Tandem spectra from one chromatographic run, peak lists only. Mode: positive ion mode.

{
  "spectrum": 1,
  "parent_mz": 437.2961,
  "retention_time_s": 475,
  "data": [[146.101, 38], [185.880, 32], [283.748, 29], [299.814, 29], [301.076, 26], [301.214, 26], [303.211, 9], [323.248, 29], [327.207, 23], [340.193, 22], [347.263, 28], [367.290, 29], [370.219, 32], [371.340, 20], [379.194, 31], [387.306, 25], [417.256, 27], [426.790, 7], [434.294, 35], [435.278, 46], [435.322, 27], [437.295, 100]]
}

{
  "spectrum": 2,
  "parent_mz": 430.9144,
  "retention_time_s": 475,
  "data": [[77.073, 14], [158.966, 27], [226.951, 100], [254.215, 25], [271.174, 18], [294.933, 17], [361.257, 21], [371.210, 25], [384.093, 16], [427.667, 9], [428.336, 72], [428.696, 5], [428.795, 13], [429.195, 9], [429.265, 14], [429.342, 31]]
}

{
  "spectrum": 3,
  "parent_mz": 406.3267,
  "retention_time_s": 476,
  "data": [[136.072, 12], [175.016, 5], [211.023, 8], [219.017, 7], [236.152, 7], [240.768, 6], [241.040, 7], [259.167, 8], [275.178, 9], [295.196, 2], [298.286, 2], [328.962, 5], [329.016, 2], [339.226, 10], [358.708, 7], [360.320, 26], [360.373, 3], [361.327, 6], [404.278, 8], [406.330, 100]]
}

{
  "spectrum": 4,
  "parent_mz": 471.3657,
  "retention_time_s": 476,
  "data": [[115.055, 12], [226.949, 10], [229.115, 24], [250.248, 10], [327.859, 4], [339.213, 4], [349.294, 9], [372.373, 14], [391.382, 9], [398.283, 11], [406.330, 20], [407.222, 14], [411.967, 19], [448.060, 11], [460.254, 9], [465.212, 5], [465.822, 5], [468.433, 11], [469.285, 16], [471.363, 100]]
}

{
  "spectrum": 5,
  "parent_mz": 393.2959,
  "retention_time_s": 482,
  "data": [[100.990, 23], [135.912, 17], [149.037, 22], [168.181, 25], [172.114, 16], [233.849, 12], [243.730, 17], [264.174, 3], [273.181, 23], [298.011, 23], [309.212, 26], [311.221, 18], [327.219, 12], [327.227, 23], [328.230, 9], [346.326, 16], [351.251, 21], [389.091, 13], [391.111, 16], [391.214, 18], [391.245, 19], [391.305, 12], [393.294, 100]]
}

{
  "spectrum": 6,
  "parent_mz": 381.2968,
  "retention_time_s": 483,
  "data": [[223.133, 9], [239.917, 10], [261.261, 7], [279.207, 7], [311.214, 11], [315.227, 14], [315.360, 6], [315.682, 5], [316.235, 14], [337.833, 2], [338.346, 9], [341.171, 10], [343.376, 5], [377.851, 3], [379.167, 8], [379.291, 8], [379.338, 6], [381.297, 100]]
}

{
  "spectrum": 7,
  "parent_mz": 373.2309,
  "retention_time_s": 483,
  "data": [[83.906, 9], [132.979, 7], [266.999, 7], [275.270, 6], [301.217, 10], [302.269, 6], [371.157, 6], [371.251, 8], [371.421, 5], [373.234, 100]]
}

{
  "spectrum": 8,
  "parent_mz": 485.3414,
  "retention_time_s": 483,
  "data": [[105.069, 42], [119.086, 72], [174.903, 7], [235.138, 68], [248.015, 63], [315.228, 55], [373.242, 76], [390.753, 46], [417.728, 21], [419.141, 32], [420.107, 30], [441.115, 35], [442.169, 68], [444.260, 55], [447.383, 58], [473.530, 17], [477.732, 58], [482.297, 44], [482.368, 100], [482.507, 17], [483.325, 41], [483.379, 83]]
}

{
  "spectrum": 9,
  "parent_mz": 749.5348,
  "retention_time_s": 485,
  "data": [[181.205, 8], [252.878, 7], [270.988, 12], [280.776, 6], [283.990, 12], [327.232, 14], [345.219, 10], [404.924, 7], [419.243, 8], [427.322, 14], [430.913, 8], [447.896, 9], [449.515, 6], [551.327, 5], [556.803, 7], [581.694, 6], [603.388, 8], [615.144, 8], [642.210, 5], [643.042, 10], [655.136, 5], [674.611, 6], [678.447, 6], [700.437, 10], [703.738, 10], [708.149, 15], [709.373, 7], [711.341, 8], [713.923, 11], [714.944, 10], [727.446, 12], [732.511, 9], [747.519, 11], [749.534, 100]]
}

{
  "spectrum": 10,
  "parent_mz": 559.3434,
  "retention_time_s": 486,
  "data": [[233.134, 6], [235.123, 8], [302.221, 9], [311.294, 21], [315.233, 13], [329.822, 12], [347.182, 11], [349.269, 10], [352.890, 5], [362.932, 10], [427.268, 6], [471.916, 9], [489.227, 6], [501.467, 6], [510.546, 10], [548.391, 14], [556.324, 5], [556.850, 9], [557.339, 16], [557.411, 10], [557.809, 11], [559.344, 100]]
}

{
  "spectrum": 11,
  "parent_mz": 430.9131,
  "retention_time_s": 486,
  "data": [[123.085, 18], [158.968, 25], [226.952, 100], [294.934, 18], [303.152, 25], [316.230, 21], [345.230, 19], [362.926, 28], [428.305, 19], [429.097, 10], [429.290, 15], [429.332, 15]]
}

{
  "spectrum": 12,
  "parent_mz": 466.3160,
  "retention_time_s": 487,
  "data": [[186.100, 5], [289.240, 4], [305.305, 3], [327.222, 5], [331.183, 5], [351.225, 3], [353.226, 5], [353.247, 7], [354.230, 5], [389.240, 4], [399.252, 10], [423.311, 6], [424.328, 5], [425.136, 5], [428.009, 7], [441.337, 5], [446.251, 4], [446.924, 3], [463.386, 5], [464.329, 7], [466.318, 100]]
}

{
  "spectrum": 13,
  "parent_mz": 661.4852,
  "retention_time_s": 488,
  "data": [[152.163, 4], [163.116, 6], [203.917, 6], [251.999, 6], [308.859, 7], [309.272, 5], [310.133, 5], [319.391, 5], [322.908, 4], [323.255, 5], [335.219, 6], [346.670, 5], [353.243, 38], [354.254, 5], [361.235, 5], [367.221, 4], [378.315, 4], [384.401, 8], [394.239, 5], [495.348, 9], [499.268, 4], [515.315, 11], [516.305, 5], [585.281, 5], [641.398, 7], [641.721, 6], [642.054, 5], [643.845, 8], [657.461, 4], [658.457, 6], [658.584, 5], [659.279, 4], [659.399, 6], [659.446, 6], [659.724, 5], [661.488, 100]]
}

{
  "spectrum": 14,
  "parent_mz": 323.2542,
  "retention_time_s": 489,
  "data": [[130.899, 12], [141.157, 25], [242.194, 25], [321.187, 19], [321.241, 34], [323.253, 100]]
}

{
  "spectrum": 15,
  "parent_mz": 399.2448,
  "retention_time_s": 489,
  "data": [[223.276, 26], [250.806, 18], [316.952, 15], [320.360, 17], [320.709, 15], [329.244, 20], [331.302, 17], [339.903, 13], [345.230, 19], [353.245, 56], [363.193, 20], [369.353, 16], [394.879, 11], [397.294, 61], [399.247, 100]]
}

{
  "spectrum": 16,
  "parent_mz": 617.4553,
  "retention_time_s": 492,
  "data": [[162.015, 21], [271.165, 26], [280.949, 37], [311.322, 26], [337.277, 31], [412.299, 23], [415.928, 24], [452.211, 27], [466.101, 21], [478.223, 25], [491.502, 28], [529.874, 37], [571.405, 20], [580.380, 25], [581.387, 22], [592.811, 17], [595.708, 25], [597.360, 25], [597.690, 52], [598.037, 31], [614.483, 19], [615.524, 20], [615.573, 17], [617.463, 100]]
}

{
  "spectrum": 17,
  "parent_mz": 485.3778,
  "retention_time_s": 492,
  "data": [[81.968, 4], [215.196, 4], [216.919, 5], [245.748, 4], [289.849, 6], [353.051, 6], [368.092, 5], [370.195, 2], [374.882, 5], [415.299, 3], [432.915, 4], [433.963, 7], [434.005, 2], [448.078, 5], [449.228, 5], [482.153, 2], [482.311, 5], [482.818, 4], [483.299, 4], [483.347, 2], [485.380, 100]]
}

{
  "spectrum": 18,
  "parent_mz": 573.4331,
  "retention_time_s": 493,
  "data": [[129.905, 29], [292.138, 28], [322.268, 17], [330.242, 21], [341.351, 27], [342.146, 27], [367.184, 27], [402.398, 13], [409.238, 22], [438.198, 17], [439.862, 18], [441.299, 21], [476.163, 31], [479.465, 17], [507.045, 9], [507.327, 17], [529.307, 30], [535.857, 21], [536.184, 34], [537.355, 26], [537.836, 35], [547.562, 17], [551.650, 35], [553.352, 33], [565.559, 9], [567.354, 15], [570.136, 13], [570.911, 33], [571.215, 16], [571.367, 23], [571.405, 20], [571.472, 23], [571.610, 29], [573.434, 100]]
}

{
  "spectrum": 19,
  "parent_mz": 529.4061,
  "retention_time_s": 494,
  "data": [[275.191, 14], [295.207, 14], [386.039, 10], [437.378, 8], [465.204, 12], [480.376, 11], [495.322, 12], [509.324, 13], [519.848, 4], [526.262, 9], [526.476, 8], [527.280, 11], [527.348, 10], [527.491, 10], [529.407, 100]]
}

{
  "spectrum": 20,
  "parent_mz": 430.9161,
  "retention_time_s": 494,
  "data": [[143.188, 28], [189.239, 17], [226.952, 100], [294.941, 31], [362.936, 24], [428.289, 22], [429.321, 21], [429.353, 29]]
}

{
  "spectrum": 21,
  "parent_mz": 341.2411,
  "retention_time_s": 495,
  "data": [[93.067, 13], [157.118, 14], [214.233, 9], [246.853, 8], [261.258, 10], [262.272, 10], [271.194, 9], [273.181, 13], [274.057, 11], [280.286, 13], [305.319, 9], [324.330, 10], [341.243, 100]]
}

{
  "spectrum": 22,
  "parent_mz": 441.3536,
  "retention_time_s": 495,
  "data": [[103.929, 3], [219.842, 5], [231.190, 4], [257.098, 3], [266.885, 4], [288.235, 3], [298.276, 4], [308.988, 5], [317.356, 3], [328.735, 4], [329.230, 4], [375.286, 3], [385.354, 1], [390.411, 3], [394.163, 3], [412.473, 2], [423.352, 3], [431.351, 2], [433.971, 2], [437.003, 2], [437.515, 3], [439.186, 4], [439.244, 6], [439.358, 3], [441.353, 100]]
}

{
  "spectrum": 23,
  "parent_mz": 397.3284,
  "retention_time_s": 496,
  "data": [[277.139, 3], [280.049, 8], [324.104, 6], [327.207, 5], [328.227, 7], [329.114, 13], [329.245, 13], [339.338, 7], [372.235, 5], [377.290, 10], [382.426, 13], [395.247, 8], [395.298, 11], [397.326, 100]]
}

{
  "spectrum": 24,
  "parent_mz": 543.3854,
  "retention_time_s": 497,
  "data": [[93.964, 5], [151.148, 9], [268.963, 6], [301.204, 10], [312.792, 7], [344.871, 8], [404.924, 13], [435.079, 8], [463.424, 10], [477.218, 9], [478.214, 9], [495.317, 13], [524.001, 15], [524.336, 12], [535.414, 11], [539.687, 12], [539.835, 8], [541.334, 8], [543.384, 100]]
}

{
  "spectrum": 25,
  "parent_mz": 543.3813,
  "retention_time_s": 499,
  "data": [[226.949, 22], [270.968, 22], [273.925, 20], [361.178, 19], [381.267, 16], [426.318, 14], [479.177, 20], [494.666, 9], [496.341, 25], [515.216, 22], [524.391, 18], [540.362, 14], [540.487, 5], [541.494, 22], [541.779, 24], [543.382, 100]]
}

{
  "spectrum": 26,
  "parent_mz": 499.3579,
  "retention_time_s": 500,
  "data": [[89.034, 9], [158.963, 12], [189.239, 9], [226.953, 46], [227.120, 5], [245.133, 8], [294.946, 10], [316.938, 8], [351.370, 11], [362.919, 12], [364.940, 9], [430.923, 9], [450.968, 9], [452.292, 15], [457.181, 9], [479.975, 14], [486.898, 4], [488.128, 4], [490.043, 6], [495.837, 13], [496.195, 7], [496.341, 75], [496.846, 52], [497.162, 4], [497.334, 16], [497.397, 14], [497.441, 5], [497.481, 5], [497.810, 4], [499.363, 100]]
}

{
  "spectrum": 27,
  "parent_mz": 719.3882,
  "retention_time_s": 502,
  "data": [[107.961, 46], [133.082, 59], [237.077, 51], [243.932, 47], [263.230, 36], [295.936, 48], [311.294, 47], [330.231, 39], [371.153, 41], [373.142, 47], [377.178, 44], [378.904, 43], [385.264, 39], [387.161, 62], [430.917, 38], [444.865, 46], [447.905, 40], [448.904, 43], [456.845, 44], [498.887, 43], [511.392, 39], [515.912, 52], [599.427, 38], [601.410, 39], [652.195, 38], [663.456, 40], [676.132, 36], [684.375, 38], [686.173, 57], [686.447, 100], [686.937, 47], [687.477, 36], [705.847, 40], [715.402, 36], [716.931, 43], [716.968, 43]]
}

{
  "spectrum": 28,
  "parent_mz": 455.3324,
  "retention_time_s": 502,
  "data": [[140.963, 14], [183.789, 6], [252.875, 12], [265.884, 5], [317.913, 7], [320.912, 7], [321.058, 2], [321.861, 9], [336.393, 9], [348.737, 7], [395.310, 9], [408.276, 10], [413.261, 11], [434.701, 3], [453.314, 13], [453.397, 11], [455.336, 100]]
}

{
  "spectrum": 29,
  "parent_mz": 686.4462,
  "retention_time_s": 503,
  "data": [[115.074, 14], [233.171, 17], [273.062, 10], [326.271, 15], [353.245, 11], [367.374, 19], [419.214, 9], [419.348, 7], [429.290, 13], [526.814, 14], [577.492, 9], [585.709, 11], [597.258, 11], [615.496, 11], [617.422, 18], [621.409, 11], [639.378, 13], [662.728, 15], [675.459, 16], [683.452, 24], [683.596, 12], [683.943, 12], [684.380, 14], [684.463, 16], [684.630, 11], [686.456, 100]]
}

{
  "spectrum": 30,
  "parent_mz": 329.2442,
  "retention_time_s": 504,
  "data": [[105.103, 26], [187.120, 21], [256.024, 2], [283.182, 11], [284.925, 6], [285.275, 21], [286.284, 35], [312.965, 21], [326.272, 15], [327.189, 13], [327.247, 14], [327.326, 11], [329.241, 100]]
}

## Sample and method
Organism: Homo sapiens
Instrument: maXis
Preparation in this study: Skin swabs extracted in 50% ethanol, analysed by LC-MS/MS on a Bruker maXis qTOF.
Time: day 10
Material: facial skin swab
Project: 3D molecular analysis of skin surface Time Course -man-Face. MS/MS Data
